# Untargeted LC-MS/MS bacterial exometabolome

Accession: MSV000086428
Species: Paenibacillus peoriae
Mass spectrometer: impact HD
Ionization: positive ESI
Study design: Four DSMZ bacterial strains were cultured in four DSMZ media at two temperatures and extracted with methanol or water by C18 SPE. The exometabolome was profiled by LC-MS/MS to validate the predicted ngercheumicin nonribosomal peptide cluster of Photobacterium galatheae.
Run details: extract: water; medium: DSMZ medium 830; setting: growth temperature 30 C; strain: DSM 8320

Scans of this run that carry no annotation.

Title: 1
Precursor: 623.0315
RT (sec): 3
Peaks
289.9261|5
331.9398|8
351.9478|9
393.9605|16
413.9694|11
415.9625|13
455.9803|14
457.9763|6
475.9877|20
477.9823|34
540.0027|89
541.0052|9
558.0146|32
623.0316|100
$$$$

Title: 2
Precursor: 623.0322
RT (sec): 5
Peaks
287.9310|4
289.9271|5
331.9381|8
351.9471|6
353.9430|6
393.9605|20
413.9671|14
415.9629|12
455.9799|16
457.9764|5
475.9879|19
477.9831|33
478.9838|4
540.0027|88
541.0049|10
558.0160|31
623.0319|100
$$$$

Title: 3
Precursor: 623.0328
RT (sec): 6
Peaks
289.9259|4
331.9395|9
351.9458|6
393.9618|16
413.9691|13
415.9642|11
455.9803|15
457.9751|5
475.9885|18
477.9836|33
540.0031|85
541.0085|8
558.0140|30
623.0321|100
$$$$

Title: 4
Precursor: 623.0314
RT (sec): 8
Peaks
289.9258|4
331.9392|7
351.9449|5
393.9605|16
413.9677|11
415.9633|12
455.9805|15
457.9762|6
475.9881|14
477.9834|33
540.0028|81
541.0056|9
558.0135|29
623.0314|100
$$$$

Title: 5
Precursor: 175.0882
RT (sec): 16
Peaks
70.0135|100
70.9988|7
72.0293|9
116.0303|25
130.0597|15
$$$$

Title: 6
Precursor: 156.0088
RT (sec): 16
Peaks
78.9719|4
80.9947|14
82.0043|19
83.0122|42
84.0155|4
92.9988|25
95.0150|7
110.0291|100
111.0316|10
$$$$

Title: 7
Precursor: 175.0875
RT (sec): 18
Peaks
70.0133|100
71.0176|6
72.0295|40
84.0327|4
88.0300|4
98.0155|4
112.0415|7
115.0472|3
116.0318|9
130.0596|40
158.0596|5
175.0910|3
$$$$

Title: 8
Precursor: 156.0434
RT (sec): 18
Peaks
67.9976|4
78.9728|4
80.9956|13
82.0044|24
83.0126|47
92.9996|32
94.0035|3
95.0158|8
110.0297|100
111.0140|4
111.0312|7
$$$$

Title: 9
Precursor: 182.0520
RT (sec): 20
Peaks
91.0080|100
92.0119|7
93.9964|3
95.0039|42
96.0078|4
103.0102|4
105.0015|4
107.0065|20
109.0227|4
118.0249|7
119.0090|59
120.0155|4
123.0050|47
124.0089|5
136.0389|67
137.0419|6
147.0087|4
$$$$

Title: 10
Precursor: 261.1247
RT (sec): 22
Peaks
83.9968|9
86.0492|100
87.0526|4
102.0114|3
130.0119|21
132.0645|78
136.0395|3
147.0411|5
148.0256|9
$$$$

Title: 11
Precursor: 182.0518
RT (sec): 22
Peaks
91.0082|100
92.0116|7
95.0041|34
103.0110|5
105.0021|3
107.0066|20
109.0226|3
118.0239|6
119.0088|60
120.0136|4
123.0047|44
136.0390|60
137.0399|4
147.0095|6
$$$$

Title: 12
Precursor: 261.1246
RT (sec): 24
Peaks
83.9967|16
84.0328|4
86.0492|100
87.0528|4
98.9314|6
102.0112|9
130.0120|24
132.0645|27
147.0423|4
148.0261|17
$$$$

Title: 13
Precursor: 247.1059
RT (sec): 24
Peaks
70.0135|86
72.0300|15
83.9972|42
84.0334|20
86.0127|12
86.0491|100
87.0532|12
98.9312|22
102.0115|12
110.0296|10
116.0301|18
116.9455|10
118.0444|15
120.0407|9
129.0656|9
130.0115|14
130.0500|8
132.0271|27
159.0014|11
182.0892|9
183.0848|16
207.0280|8
$$$$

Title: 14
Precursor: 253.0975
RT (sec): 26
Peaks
103.0107|14
120.0409|100
121.0443|7
123.0047|5
136.0389|13
165.0230|5
$$$$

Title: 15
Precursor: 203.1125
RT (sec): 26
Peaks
69.0177|6
70.0137|4
84.0328|11
84.9623|10
86.0490|100
87.0533|4
98.9303|7
101.9943|10
110.0241|3
116.0310|3
116.9447|5
118.9849|4
130.0289|6
136.9919|4
138.9817|6
140.9839|3
150.9348|5
162.9834|6
181.0003|5
$$$$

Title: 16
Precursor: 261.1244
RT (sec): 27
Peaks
69.0191|4
70.0135|5
83.9953|20
84.0329|16
86.0491|100
98.9314|42
102.0114|9
110.0289|11
116.9458|34
120.0396|10
128.0673|5
129.0277|4
129.0663|7
130.0128|24
134.9597|22
136.0385|11
142.0865|6
148.0258|25
150.9338|10
152.9736|14
176.9754|8
194.9892|7
$$$$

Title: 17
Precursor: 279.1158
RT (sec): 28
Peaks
70.0136|13
98.9305|4
103.0109|11
120.0409|100
121.0454|4
$$$$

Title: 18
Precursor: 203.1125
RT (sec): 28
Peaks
69.0175|6
70.0140|8
84.0328|14
84.9625|9
86.0494|100
98.9317|9
99.9357|6
101.9922|5
102.9236|5
110.0291|9
116.9440|11
118.9804|6
120.9683|4
130.0267|7
132.0653|9
134.9575|3
136.9972|3
138.9843|4
147.0781|3
156.1048|4
160.9684|6
181.0045|7
$$$$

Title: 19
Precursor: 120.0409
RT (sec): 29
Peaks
76.9892|12
80.9850|6
91.0082|52
92.0117|6
95.0048|12
102.0022|16
103.0110|100
104.0116|11
105.0016|20
118.0243|11
120.0426|18
$$$$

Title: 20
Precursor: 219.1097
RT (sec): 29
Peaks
59.9910|8
72.0297|29
84.0318|6
86.0493|100
87.0532|3
98.9309|34
116.9456|27
128.0675|6
132.0091|4
132.0647|31
134.9587|17
152.9733|6
158.0275|3
173.0975|12
174.1010|4
$$$$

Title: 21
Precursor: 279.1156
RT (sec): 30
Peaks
70.0139|13
98.9308|3
103.0110|10
120.0410|100
121.0440|7
136.0390|3
$$$$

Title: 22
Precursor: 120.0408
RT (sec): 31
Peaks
64.9859|4
76.9884|11
91.0082|43
95.0035|9
102.0038|4
103.0110|100
104.0142|14
105.0016|19
118.0259|14
120.0406|16
$$$$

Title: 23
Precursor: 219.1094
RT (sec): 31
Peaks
59.9904|5
72.0303|22
84.0353|5
86.0491|100
87.0523|3
98.9302|66
116.9459|39
128.0678|3
130.0255|4
132.0068|5
132.0649|35
134.9589|21
152.9741|13
158.0291|4
172.0674|3
173.0979|10
$$$$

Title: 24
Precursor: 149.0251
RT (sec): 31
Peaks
76.9892|22
79.0045|27
84.0331|9
91.0077|10
93.0239|6
95.0029|8
103.0110|100
104.0150|19
105.0009|26
105.9918|5
131.0093|6
$$$$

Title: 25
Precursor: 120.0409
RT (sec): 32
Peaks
76.9894|16
80.9845|8
91.0081|51
92.0120|6
95.0051|7
102.0030|15
103.0109|100
104.0153|25
105.0026|33
106.0059|4
118.0241|7
120.0413|16
$$$$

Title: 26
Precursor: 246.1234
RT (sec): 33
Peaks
86.0488|4
97.9791|3
103.0109|11
109.9819|9
113.0662|9
120.0410|100
121.0448|9
131.0108|4
141.0665|16
166.0546|17
$$$$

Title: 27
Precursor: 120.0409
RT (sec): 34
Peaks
76.9903|15
80.9839|6
91.0076|56
92.0113|7
95.0050|13
96.0089|5
102.0041|8
103.0113|100
104.0121|9
105.0000|30
106.0097|8
117.0163|6
118.0253|19
120.0402|19
$$$$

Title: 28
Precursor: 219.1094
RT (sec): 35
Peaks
59.9899|10
71.9028|3
86.0491|100
87.0526|4
98.9307|86
104.0056|3
110.0280|8
116.9459|56
128.0683|5
129.0652|3
130.0279|15
132.0066|28
132.0648|22
133.0691|5
134.9593|32
151.9373|5
152.9737|22
157.0454|7
158.0276|23
173.0974|9
175.0547|3
176.9814|5
$$$$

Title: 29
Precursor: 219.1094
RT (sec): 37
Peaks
83.9961|3
84.0321|4
86.0491|74
98.9312|100
99.9357|5
116.9459|50
128.0702|5
129.0645|4
130.0276|14
132.0075|16
132.0648|18
133.9244|3
134.9594|45
152.9736|26
157.0426|10
158.0271|15
173.0981|7
194.9915|6
$$$$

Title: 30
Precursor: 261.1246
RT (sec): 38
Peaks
83.0121|4
83.9965|100
84.0337|4
84.9997|4
86.0492|73
87.0532|3
98.9313|29
102.0115|27
110.0298|3
116.9453|17
128.0307|3
129.0295|8
130.0112|3
132.0643|36
134.9597|12
152.9726|7
197.1019|31
243.1122|4
$$$$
